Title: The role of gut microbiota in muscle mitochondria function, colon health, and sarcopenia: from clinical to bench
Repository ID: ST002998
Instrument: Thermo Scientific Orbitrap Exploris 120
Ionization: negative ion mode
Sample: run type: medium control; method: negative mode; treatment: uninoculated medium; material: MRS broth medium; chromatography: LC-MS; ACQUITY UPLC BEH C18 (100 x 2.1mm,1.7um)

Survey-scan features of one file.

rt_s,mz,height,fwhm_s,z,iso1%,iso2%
13,666.1,5.1e6,3,1,49,-
14,217.0,4.2e6,3,-,-,-
14,203.0,1.8e6,3,-,-,-
15,187.0,2.4e7,3,1,8,-
15,265.1,1.5e7,3,1,13,4
15,293.2,6.7e6,3,1,14,-
15,309.2,3.5e6,3,1,17,-
15,201.0,2.6e6,3,-,-,-
15,353.2,1.8e6,2,-,-,-
15,325.2,6.1e7,3,1,20,4
15,311.2,5.6e7,2,1,19,10
15,339.2,4.6e7,3,1,22,4
16,297.1,1.5e7,3,1,20,4
17,165.0,5.8e6,3,-,-,-
18,189.1,1.3e7,3,1,9,-
18,127.0,9.8e6,3,1,9,8
18,223.0,5.8e6,3,1,13,11
18,180.0,1.8e6,5,-,-,-
18,158.1,3.0e7,2,1,11,-
18,239.1,1.2e7,3,1,14,7
18,417.3,5.8e6,2,1,27,-
18,242.2,5.6e6,4,1,14,-
19,194.0,6.4e6,3,1,4,-
19,83.0,4.8e6,3,-,-,-
19,182.0,3.7e6,3,-,-,-
20,111.0,2.8e7,3,-,-,-
20,121.0,7.7e6,2,1,6,-
20,231.1,5.5e6,3,-,-,-
20,144.0,4.1e6,2,-,-,-
20,137.0,3.4e6,3,-,-,-
20,278.1,2.0e6,2,-,-,-
20,281.2,1.9e8,3,1,19,10
20,255.2,3.9e7,3,1,17,-
20,279.2,1.6e7,3,1,18,-
20,253.2,1.4e7,3,1,6,-
20,157.1,7.8e6,3,-,-,-
20,228.1,7.3e6,3,1,14,-
20,227.2,6.8e6,3,-,-,-
20,297.2,4.4e6,3,1,21,19
20,293.2,3.8e6,3,1,18,-
20,267.2,3.5e6,3,-,-,-
20,184.1,3.2e6,3,1,13,-
20,199.2,3.0e6,3,-,-,-
20,269.2,2.9e6,3,1,13,8
20,309.3,2.2e6,3,1,21,-
20,200.1,2.0e6,6,-,-,-
20,244.1,1.9e6,3,1,18,-
20,166.0,1.8e6,3,-,-,-
21,147.0,3.0e6,3,-,-,-
21,225.1,8.5e6,3,1,13,-
22,259.1,2.5e7,3,1,15,2
25,195.0,3.6e6,3,-,-,-
25,281.2,1.1e8,3,1,19,9
25,413.3,2.0e7,3,1,28,12
25,124.0,4.4e6,3,-,-,-
25,165.0,2.0e6,3,-,-,-
25,463.3,1.9e6,3,-,-,-
26,255.2,3.4e7,3,1,17,-
26,181.1,1.8e7,3,1,13,-
26,253.2,1.3e7,3,1,19,-
26,387.3,1.1e7,2,1,23,-
26,279.2,9.8e6,3,1,19,-
26,151.0,5.9e6,3,-,-,-
26,385.3,3.5e6,3,1,24,-
26,411.3,3.2e6,3,-,-,-
26,267.2,2.5e6,3,-,-,-
26,241.2,2.2e6,3,-,-,-
26,107.1,2.1e6,2,-,-,-
26,269.2,2.0e6,3,1,21,-
26,359.2,1.9e6,3,-,-,-
27,191.1,1.8e7,3,1,7,-
27,242.1,1.2e7,2,1,12,-
27,227.2,9.4e6,2,-,-,-
27,199.2,9.3e6,2,-,-,-
27,189.0,4.6e6,4,-,-,-
27,156.0,4.3e6,3,-,-,-
27,198.1,4.0e6,2,-,-,-
27,276.1,2.5e6,4,-,-,-
27,429.3,2.3e6,2,1,28,-
27,83.0,2.0e6,3,-,-,-
27,150.1,1.9e6,3,-,-,-
27,228.1,2.1e7,3,1,12,17
27,184.1,8.8e6,3,1,12,-
27,157.1,7.3e6,3,-,-,-
27,108.0,6.3e6,3,-,-,-
27,171.1,5.7e6,3,-,-,-
27,297.2,5.4e6,3,1,20,-
27,215.1,3.2e6,3,-,-,-
27,136.0,2.6e6,3,-,-,-
27,94.0,2.2e6,3,-,-,-
27,262.1,1.8e6,4,-,-,-
28,225.1,3.1e7,3,1,12,-
28,268.1,1.4e7,3,-,-,-
28,95.0,4.2e6,3,-,-,-
28,285.1,3.3e6,3,-,-,-
28,197.1,2.0e6,3,-,-,-
29,259.1,1.3e8,3,1,14,2
29,293.2,1.2e7,2,1,20,16
29,519.2,6.0e6,3,1,29,-
29,241.1,4.2e6,3,-,-,-
29,275.1,4.0e6,6,-,-,-
29,217.1,3.8e6,3,1,15,-
29,257.1,2.9e6,4,-,-,-
29,233.0,2.7e6,3,-,-,-
29,319.2,2.1e6,3,1,17,24
29,214.1,3.6e6,3,-,-,-
29,138.1,2.3e6,3,-,-,-
30,127.0,7.2e6,4,-,-,-
30,175.0,4.6e6,5,-,-,-
30,80.9,4.5e6,3,-,-,-
30,78.9,3.9e6,3,-,-,-
30,267.1,3.8e6,3,-,-,-
30,203.1,2.4e6,3,-,-,-
30,123.0,2.4e6,3,-,-,-
30,345.1,2.2e6,3,1,23,-
30,213.1,2.2e6,3,-,-,-
30,164.0,1.8e6,3,-,-,-
31,115.0,4.5e6,5,-,-,-
31,143.1,3.5e6,3,-,-,-
31,194.0,2.5e6,5,-,-,-
31,209.1,3.4e6,5,-,-,-
32,190.1,7.0e6,5,-,-,-
33,124.0,4.7e7,3,1,16,1
33,234.1,1.1e7,5,1,14,-
33,73.0,3.0e6,3,1,5,-
33,242.1,2.5e6,4,-,-,-
33,153.1,5.0e6,3,1,18,-
34,169.1,1.6e7,3,-,-,-
34,83.0,1.4e7,3,1,5,-
34,199.1,9.2e6,3,-,-,-
34,286.1,3.0e6,3,-,-,-
34,163.0,2.8e6,4,-,-,-
34,221.1,2.4e6,3,-,-,-
34,362.1,2.4e6,3,1,17,-
35,200.1,2.3e7,5,1,9,12
35,195.0,1.4e7,3,1,7,8
35,156.1,1.0e7,5,-,-,-
35,299.0,1.6e7,3,1,4,-
35,224.1,6.2e6,4,-,-,-
35,269.1,5.4e6,4,1,15,5
35,203.1,4.4e6,3,-,-,-
35,147.0,4.0e6,4,1,13,-
35,233.1,3.2e6,6,-,-,-
35,207.1,2.9e6,3,-,-,-
35,357.1,1.9e6,4,-,-,-
36,161.0,2.1e7,3,-,-,-
36,232.0,5.5e6,3,-,-,-
36,325.1,2.2e6,3,1,24,-
37,238.1,2.4e7,3,1,13,-
37,283.1,1.1e7,4,1,16,-
37,89.0,9.6e6,35,1,4,-
37,313.2,4.6e6,7,1,22,-
37,299.2,3.8e6,4,1,16,-
37,179.1,2.0e6,4,-,-,-
37,101.0,3.4e7,4,1,5,-
37,230.1,1.3e7,4,1,12,-
37,71.0,9.6e6,4,1,4,-
37,119.0,5.9e6,4,1,5,-
37,315.3,2.7e6,3,1,17,-
38,111.0,1.0e8,3,1,5,-
38,245.0,3.1e6,3,-,-,-
39,186.1,1.3e7,7,1,10,-
39,129.0,1.3e7,5,-,-,-
39,142.1,6.5e6,7,-,-,-
39,275.1,5.4e6,3,1,13,-
39,85.0,5.1e6,8,-,-,-
39,115.1,3.3e6,3,-,-,-
39,358.2,2.7e6,3,1,23,-
39,272.1,3.6e6,3,-,-,-
39,185.1,2.1e6,4,-,-,-
39,557.3,2.0e6,3,1,28,-
39,122.0,1.9e6,4,-,-,-
39,155.1,1.9e6,3,-,-,-
40,226.1,3.0e7,4,1,10,-
40,601.3,4.4e6,4,1,26,-
41,241.1,5.4e7,3,1,11,-
41,183.1,1.2e7,3,-,-,-
41,219.1,1.2e7,5,1,14,-
41,260.1,9.3e6,3,1,14,-
41,301.1,7.4e6,3,1,12,-
41,125.0,2.7e6,3,-,-,-
41,247.1,2.2e6,5,-,-,-
41,285.1,1.8e6,7,-,-,-
41,271.1,1.8e6,5,-,-,-
41,165.1,1.0e7,4,1,9,-
41,153.1,6.2e6,4,-,-,-
41,645.3,5.3e6,4,1,34,9
41,561.3,2.1e6,4,1,27,-
42,263.1,2.1e6,3,-,-,-
42,605.3,2.1e6,5,1,29,-
43,235.1,1.6e7,3,1,12,-
43,278.1,2.6e6,3,-,-,-
43,141.0,2.4e6,5,-,-,-
43,295.1,4.1e7,4,1,14,2
43,689.4,4.4e6,6,1,32,9
44,240.1,5.3e6,7,-,-,-
44,168.1,4.2e6,9,-,-,-
45,184.1,1.4e7,3,-,-,-
47,227.1,1.1e7,4,1,9,-
47,162.1,5.5e6,5,-,-,-
